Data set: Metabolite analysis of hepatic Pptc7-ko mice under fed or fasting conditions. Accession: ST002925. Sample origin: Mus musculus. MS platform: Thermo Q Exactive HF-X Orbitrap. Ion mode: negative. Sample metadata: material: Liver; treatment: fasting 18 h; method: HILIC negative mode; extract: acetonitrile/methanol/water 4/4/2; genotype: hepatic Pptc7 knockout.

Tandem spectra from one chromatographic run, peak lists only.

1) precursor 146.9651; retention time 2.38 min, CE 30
strong (>30%): 61.9873
weak (<5%): 57.9746 59.0129 146.9654

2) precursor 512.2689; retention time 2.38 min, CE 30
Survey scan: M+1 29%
strong (>30%): 512.2691
weak (<5%): 412.8251 434.8071

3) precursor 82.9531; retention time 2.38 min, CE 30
strong (>30%): 82.9532
weak (<5%): 66.9582

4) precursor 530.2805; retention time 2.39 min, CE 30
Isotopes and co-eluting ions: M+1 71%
strong (>30%): 530.2802
medium (5-30%): 122.9749 414.8229
weak (<5%): 74.0255 90.9540 132.0958 196.8053 234.0657 257.0836 263.1282

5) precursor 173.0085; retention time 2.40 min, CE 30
strong (>30%): 154.9467

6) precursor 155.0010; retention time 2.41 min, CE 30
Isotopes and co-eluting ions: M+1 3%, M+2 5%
strong (>30%): 59.0128
medium (5-30%): 136.9360

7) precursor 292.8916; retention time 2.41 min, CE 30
strong (>30%): 274.8812
medium (5-30%): 232.9247 292.8918

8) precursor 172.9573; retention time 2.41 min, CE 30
strong (>30%): 154.9467
medium (5-30%): 172.9574

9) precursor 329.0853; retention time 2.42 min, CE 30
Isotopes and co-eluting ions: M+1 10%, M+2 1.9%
strong (>30%): 61.9873

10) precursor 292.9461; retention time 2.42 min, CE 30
strong (>30%): 274.8813
medium (5-30%): 232.9248

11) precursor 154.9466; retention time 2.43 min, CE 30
strong (>30%): 59.0129 154.9467
weak (<5%): 136.9360

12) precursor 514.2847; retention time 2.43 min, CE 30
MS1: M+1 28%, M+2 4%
strong (>30%): 514.2849
weak (<5%): 513.5280

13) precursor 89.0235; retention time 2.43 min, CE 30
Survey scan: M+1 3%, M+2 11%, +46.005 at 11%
strong (>30%): 89.0235
weak (<5%): 60.9922 71.0128 87.0077

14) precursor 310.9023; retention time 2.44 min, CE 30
strong (>30%): 274.8812 292.8918
weak (<5%): 232.9248

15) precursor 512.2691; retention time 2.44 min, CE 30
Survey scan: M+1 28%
strong (>30%): 512.2692
weak (<5%): 412.8257 434.8080

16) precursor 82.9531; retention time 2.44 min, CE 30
strong (>30%): 82.9532
weak (<5%): 66.9582

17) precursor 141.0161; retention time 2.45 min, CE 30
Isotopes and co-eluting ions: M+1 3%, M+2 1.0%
strong (>30%): 59.0128 141.0199
medium (5-30%): 122.9749
weak (<5%): 70.0874 85.8887 139.1402

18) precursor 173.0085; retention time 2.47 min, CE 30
strong (>30%): 154.9467

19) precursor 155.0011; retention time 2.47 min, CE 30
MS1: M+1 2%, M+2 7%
strong (>30%): 59.0128
weak (<5%): 136.9359

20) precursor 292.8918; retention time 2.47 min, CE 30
strong (>30%): 274.8811
medium (5-30%): 232.9246 292.8916

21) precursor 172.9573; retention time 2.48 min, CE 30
strong (>30%): 154.9468
medium (5-30%): 172.9574

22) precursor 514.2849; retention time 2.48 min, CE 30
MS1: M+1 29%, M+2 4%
strong (>30%): 514.2849
weak (<5%): 513.5272

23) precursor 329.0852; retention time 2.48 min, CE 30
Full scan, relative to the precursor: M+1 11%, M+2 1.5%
strong (>30%): 61.9873

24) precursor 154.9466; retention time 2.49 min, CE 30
strong (>30%): 59.0128 154.9466
weak (<5%): 58.9834 136.9360

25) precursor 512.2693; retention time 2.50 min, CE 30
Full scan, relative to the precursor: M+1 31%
strong (>30%): 512.2692
weak (<5%): 511.5145

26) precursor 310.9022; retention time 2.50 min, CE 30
strong (>30%): 274.8811 292.8917
weak (<5%): 232.9246

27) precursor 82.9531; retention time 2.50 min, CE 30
strong (>30%): 82.9532
weak (<5%): 66.9582

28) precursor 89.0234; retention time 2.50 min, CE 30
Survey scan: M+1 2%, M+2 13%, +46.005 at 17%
strong (>30%): 89.0236
weak (<5%): 62.0027 69.9273 71.0129 79.0079 79.0829 82.8795 87.0080

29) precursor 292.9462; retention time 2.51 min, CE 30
strong (>30%): 274.8811
medium (5-30%): 232.9246

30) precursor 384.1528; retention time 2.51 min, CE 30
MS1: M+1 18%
strong (>30%): 117.0549
weak (<5%): 71.0492

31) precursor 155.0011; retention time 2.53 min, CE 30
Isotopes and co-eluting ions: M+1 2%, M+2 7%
strong (>30%): 59.0128
weak (<5%): 136.9361

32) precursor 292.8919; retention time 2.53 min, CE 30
strong (>30%): 274.8811
medium (5-30%): 232.9246 292.8916

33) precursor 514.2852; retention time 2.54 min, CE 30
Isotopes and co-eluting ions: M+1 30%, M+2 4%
strong (>30%): 514.2849

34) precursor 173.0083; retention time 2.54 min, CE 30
strong (>30%): 154.9467

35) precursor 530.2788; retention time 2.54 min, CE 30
strong (>30%): 530.2800
medium (5-30%): 61.9874 122.9750 134.0461 226.8749 226.8885 243.8665 300.0266
weak (<5%): 90.0054 308.1689

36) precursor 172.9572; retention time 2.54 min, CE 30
strong (>30%): 154.9467
medium (5-30%): 172.9574

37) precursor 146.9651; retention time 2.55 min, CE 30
strong (>30%): 61.9873
weak (<5%): 53.2054 57.5128 57.9747 65.5780 89.7046 95.0779 95.7003 107.2912 127.3595

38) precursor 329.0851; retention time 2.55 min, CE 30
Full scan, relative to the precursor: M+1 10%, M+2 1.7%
strong (>30%): 61.9873

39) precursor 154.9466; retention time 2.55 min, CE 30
strong (>30%): 59.0128 154.9466
weak (<5%): 136.9359

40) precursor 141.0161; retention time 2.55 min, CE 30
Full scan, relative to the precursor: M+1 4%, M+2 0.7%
strong (>30%): 59.0128 141.0200
medium (5-30%): 122.9747
weak (<5%): 95.9924

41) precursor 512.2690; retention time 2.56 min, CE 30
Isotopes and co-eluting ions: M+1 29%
strong (>30%): 512.2692

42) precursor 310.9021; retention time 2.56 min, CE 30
strong (>30%): 274.8811 292.8917

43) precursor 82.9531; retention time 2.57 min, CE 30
strong (>30%): 82.9532
weak (<5%): 66.9582

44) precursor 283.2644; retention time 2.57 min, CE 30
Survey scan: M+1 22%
strong (>30%): 283.2643
weak (<5%): 124.0063

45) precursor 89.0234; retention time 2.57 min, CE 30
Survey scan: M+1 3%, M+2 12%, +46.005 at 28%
strong (>30%): 89.0234
weak (<5%): 65.0242 71.0128 73.9668 87.0078

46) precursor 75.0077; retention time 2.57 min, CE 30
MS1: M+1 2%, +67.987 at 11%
strong (>30%): 75.0078
weak (<5%): 53.9175 56.4712 57.1265 62.4502 68.8968 72.9921

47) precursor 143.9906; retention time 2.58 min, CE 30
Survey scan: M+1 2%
strong (>30%): 61.9873
medium (5-30%): 121.1219

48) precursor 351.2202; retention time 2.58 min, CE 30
strong (>30%): 255.2330 273.1950 351.2181
medium (5-30%): 117.0546 274.8810 292.8916 314.8742 332.8444
weak (<5%): 269.2124 269.2491

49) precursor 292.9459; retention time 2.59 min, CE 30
strong (>30%): 274.8810
medium (5-30%): 232.9246

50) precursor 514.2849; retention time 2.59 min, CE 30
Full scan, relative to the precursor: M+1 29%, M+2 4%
strong (>30%): 514.2849

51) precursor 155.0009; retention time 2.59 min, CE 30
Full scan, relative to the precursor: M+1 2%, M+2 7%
strong (>30%): 59.0128
weak (<5%): 136.9360

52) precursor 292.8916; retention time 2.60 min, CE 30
strong (>30%): 274.8812
medium (5-30%): 232.9246 292.8918

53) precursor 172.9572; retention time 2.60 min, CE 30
strong (>30%): 154.9467
medium (5-30%): 172.9574

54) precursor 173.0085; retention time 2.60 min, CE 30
strong (>30%): 154.9467

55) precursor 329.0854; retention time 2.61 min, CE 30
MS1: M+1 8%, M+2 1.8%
strong (>30%): 61.9873

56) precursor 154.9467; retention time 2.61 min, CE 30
strong (>30%): 59.0128
medium (5-30%): 154.9467
weak (<5%): 58.9835

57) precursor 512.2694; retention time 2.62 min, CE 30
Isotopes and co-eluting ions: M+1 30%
strong (>30%): 512.2692
weak (<5%): 511.5250

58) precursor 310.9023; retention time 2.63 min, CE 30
strong (>30%): 274.8812 292.8917
weak (<5%): 232.9246

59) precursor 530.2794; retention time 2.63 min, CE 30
strong (>30%): 530.2795
medium (5-30%): 122.9750 146.0875 170.9398
weak (<5%): 57.0595 59.0327 66.0626 73.9394 74.0538 316.6769

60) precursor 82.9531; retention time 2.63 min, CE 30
strong (>30%): 82.9532
weak (<5%): 66.9582

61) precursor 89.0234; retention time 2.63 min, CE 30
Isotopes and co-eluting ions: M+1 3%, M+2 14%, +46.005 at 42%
strong (>30%): 89.0235
weak (<5%): 62.0025 71.0129 79.0990 87.0078

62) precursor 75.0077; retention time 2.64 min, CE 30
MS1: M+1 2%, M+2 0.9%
strong (>30%): 75.0078
weak (<5%): 50.0357 56.2298 60.8490

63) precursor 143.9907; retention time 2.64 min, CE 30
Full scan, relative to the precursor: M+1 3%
strong (>30%): 61.9873
medium (5-30%): 52.9626 73.9132

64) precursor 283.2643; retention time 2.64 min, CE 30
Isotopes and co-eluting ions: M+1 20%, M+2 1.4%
strong (>30%): 283.2646
weak (<5%): 283.1107

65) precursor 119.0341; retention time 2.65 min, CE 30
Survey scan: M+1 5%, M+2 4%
strong (>30%): 61.9873 79.9564
medium (5-30%): 50.0144 53.9211 61.0032 71.0492 72.0296

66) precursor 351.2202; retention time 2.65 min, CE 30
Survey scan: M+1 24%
strong (>30%): 255.2329 273.1949 351.2178
medium (5-30%): 117.0548 269.2486 274.8809 292.8914 314.8739 332.8445
weak (<5%): 269.2122

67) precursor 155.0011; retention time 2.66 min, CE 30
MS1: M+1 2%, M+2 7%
strong (>30%): 59.0128

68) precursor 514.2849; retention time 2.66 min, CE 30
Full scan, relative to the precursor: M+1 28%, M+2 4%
strong (>30%): 514.2850

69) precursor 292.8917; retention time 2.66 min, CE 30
strong (>30%): 274.8813
medium (5-30%): 232.9248 292.8920

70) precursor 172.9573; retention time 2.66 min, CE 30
strong (>30%): 154.9467
medium (5-30%): 172.9574

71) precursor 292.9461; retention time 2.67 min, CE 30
strong (>30%): 274.8811
medium (5-30%): 232.9246

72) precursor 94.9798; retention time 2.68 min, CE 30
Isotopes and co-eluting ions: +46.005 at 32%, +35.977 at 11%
strong (>30%): 76.9690 94.9798
medium (5-30%): 79.9564

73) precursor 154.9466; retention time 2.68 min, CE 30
strong (>30%): 59.0128
medium (5-30%): 154.9467

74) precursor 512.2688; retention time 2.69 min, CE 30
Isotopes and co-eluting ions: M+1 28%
strong (>30%): 512.2690
weak (<5%): 511.5193

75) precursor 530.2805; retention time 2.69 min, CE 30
strong (>30%): 530.2802
medium (5-30%): 122.9747 229.1749
weak (<5%): 52.9942 53.0382 85.8727 139.9516 300.0349 335.0174 394.6562

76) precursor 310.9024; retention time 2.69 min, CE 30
strong (>30%): 274.8811 292.8917

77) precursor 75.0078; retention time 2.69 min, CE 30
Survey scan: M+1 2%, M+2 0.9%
strong (>30%): 75.0078
weak (<5%): 50.7217 55.4638 57.5425 60.9659 64.5146 66.1445

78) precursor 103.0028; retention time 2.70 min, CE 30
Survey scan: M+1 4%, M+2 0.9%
strong (>30%): 57.0336 59.0128 75.0077 76.0057 79.0034
medium (5-30%): 77.9589 79.0085

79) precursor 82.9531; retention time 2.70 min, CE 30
strong (>30%): 82.9532
weak (<5%): 66.9582

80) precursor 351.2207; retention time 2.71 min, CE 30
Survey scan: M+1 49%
strong (>30%): 255.2330 273.1950 351.2180
medium (5-30%): 117.0548 269.2127 269.2491 274.8814 292.8916 332.8441
weak (<5%): 307.1833

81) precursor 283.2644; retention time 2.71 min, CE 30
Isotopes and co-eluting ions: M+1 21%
strong (>30%): 283.2644
weak (<5%): 282.9533 283.1107

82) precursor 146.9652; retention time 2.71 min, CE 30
strong (>30%): 61.9873
weak (<5%): 57.9745 61.9557 71.0169 85.8862 121.9375

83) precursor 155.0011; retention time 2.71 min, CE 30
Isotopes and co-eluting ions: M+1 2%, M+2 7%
strong (>30%): 59.0128

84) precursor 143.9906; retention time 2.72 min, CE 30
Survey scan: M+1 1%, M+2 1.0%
strong (>30%): 61.9873
medium (5-30%): 58.0169 62.0306

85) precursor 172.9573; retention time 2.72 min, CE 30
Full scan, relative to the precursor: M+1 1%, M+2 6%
strong (>30%): 154.9467
medium (5-30%): 172.9574

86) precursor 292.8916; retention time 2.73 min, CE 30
strong (>30%): 274.8811
medium (5-30%): 232.9246 292.8916

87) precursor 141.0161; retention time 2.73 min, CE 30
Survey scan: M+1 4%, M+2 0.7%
strong (>30%): 59.0128 141.0198
medium (5-30%): 107.2832 138.4987
weak (<5%): 52.2027 62.6146 64.8251 100.0361 102.3701 131.6601

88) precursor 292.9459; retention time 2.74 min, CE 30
strong (>30%): 274.8812
medium (5-30%): 232.9247

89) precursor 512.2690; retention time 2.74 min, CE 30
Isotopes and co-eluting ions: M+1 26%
strong (>30%): 512.2690

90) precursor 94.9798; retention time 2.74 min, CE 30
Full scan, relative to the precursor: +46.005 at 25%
strong (>30%): 76.9691 94.9798
medium (5-30%): 79.9564

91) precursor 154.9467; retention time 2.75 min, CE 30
strong (>30%): 59.0128
medium (5-30%): 154.9467
weak (<5%): 58.9835

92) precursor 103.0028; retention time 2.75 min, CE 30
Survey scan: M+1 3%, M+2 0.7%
strong (>30%): 57.0335 59.0130 75.0078 76.0057 83.1042

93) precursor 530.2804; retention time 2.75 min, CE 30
strong (>30%): 530.2792
medium (5-30%): 226.8699 300.0619
weak (<5%): 122.9751 146.9640 221.2137 243.0079 255.8288 305.2540 373.2950

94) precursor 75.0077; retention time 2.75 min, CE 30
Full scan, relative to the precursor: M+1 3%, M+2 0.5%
strong (>30%): 75.0077
weak (<5%): 53.4604 57.4549 61.5111 62.2312 73.1032

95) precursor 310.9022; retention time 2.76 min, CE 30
strong (>30%): 274.8810 292.8916

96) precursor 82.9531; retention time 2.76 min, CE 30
strong (>30%): 82.9532
weak (<5%): 66.9582

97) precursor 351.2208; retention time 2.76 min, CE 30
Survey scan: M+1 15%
strong (>30%): 255.2330 273.1951 351.2178
medium (5-30%): 61.9874 117.0548 269.2130 269.2489 274.8810 292.8914 332.8450

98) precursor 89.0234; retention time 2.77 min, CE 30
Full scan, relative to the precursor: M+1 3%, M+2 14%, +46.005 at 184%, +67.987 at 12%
strong (>30%): 89.0235
weak (<5%): 55.0191 57.0590 62.0025 71.0129 87.0077

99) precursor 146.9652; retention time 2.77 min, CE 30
strong (>30%): 61.9873
weak (<5%): 53.7010 67.5472 87.7820 88.2550 103.7224 117.5053 143.7794

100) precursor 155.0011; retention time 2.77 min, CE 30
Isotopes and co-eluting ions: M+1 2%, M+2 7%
strong (>30%): 59.0128
weak (<5%): 58.9835

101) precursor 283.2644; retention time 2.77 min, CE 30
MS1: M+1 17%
strong (>30%): 283.2644
weak (<5%): 124.0066

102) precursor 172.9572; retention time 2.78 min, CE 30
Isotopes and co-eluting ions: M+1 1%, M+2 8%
strong (>30%): 154.9466
medium (5-30%): 172.9573

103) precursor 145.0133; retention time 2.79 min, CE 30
strong (>30%): 144.9573 144.9637 145.0146 145.0228 145.0401 145.0485 145.0862

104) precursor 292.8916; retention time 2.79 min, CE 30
strong (>30%): 274.8811
medium (5-30%): 232.9246 292.8916

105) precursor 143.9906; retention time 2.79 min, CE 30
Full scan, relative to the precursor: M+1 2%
strong (>30%): 61.9873
medium (5-30%): 120.0803 121.1178

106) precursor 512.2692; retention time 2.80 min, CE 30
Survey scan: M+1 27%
strong (>30%): 512.2692
weak (<5%): 511.5246

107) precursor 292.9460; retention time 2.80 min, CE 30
strong (>30%): 274.8811
medium (5-30%): 232.9247

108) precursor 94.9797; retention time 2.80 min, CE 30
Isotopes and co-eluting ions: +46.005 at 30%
strong (>30%): 76.9690 94.9798
medium (5-30%): 79.9564

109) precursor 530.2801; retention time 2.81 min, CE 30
strong (>30%): 530.2801
medium (5-30%): 61.9872 226.8492 226.8659 300.0350
weak (<5%): 106.1019 155.8155 162.2127 500.1474

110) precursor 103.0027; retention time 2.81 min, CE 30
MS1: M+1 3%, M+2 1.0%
strong (>30%): 57.0335 75.0077 76.3920
medium (5-30%): 50.2168 56.6237 81.4832 88.5818

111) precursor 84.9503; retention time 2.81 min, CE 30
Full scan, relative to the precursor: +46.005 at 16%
strong (>30%): 84.9502
weak (<5%): 68.9553

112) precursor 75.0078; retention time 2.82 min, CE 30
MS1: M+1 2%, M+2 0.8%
strong (>30%): 75.0078
weak (<5%): 54.1712 61.1957 61.2589 62.7214

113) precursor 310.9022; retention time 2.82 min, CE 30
strong (>30%): 274.8811 292.8917

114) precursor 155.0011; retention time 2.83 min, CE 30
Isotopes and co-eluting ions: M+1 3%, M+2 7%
strong (>30%): 59.0128
weak (<5%): 58.9835

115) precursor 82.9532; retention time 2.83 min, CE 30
strong (>30%): 82.9532
weak (<5%): 66.9582

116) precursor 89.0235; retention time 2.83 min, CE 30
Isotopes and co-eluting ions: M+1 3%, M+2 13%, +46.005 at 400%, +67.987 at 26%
strong (>30%): 89.0235
weak (<5%): 54.9002 55.9110 62.0026 71.0128 87.0078

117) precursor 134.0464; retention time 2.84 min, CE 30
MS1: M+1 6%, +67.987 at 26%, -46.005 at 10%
strong (>30%): 92.0245 134.0464
medium (5-30%): 107.0354

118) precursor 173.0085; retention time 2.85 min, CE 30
strong (>30%): 154.9467
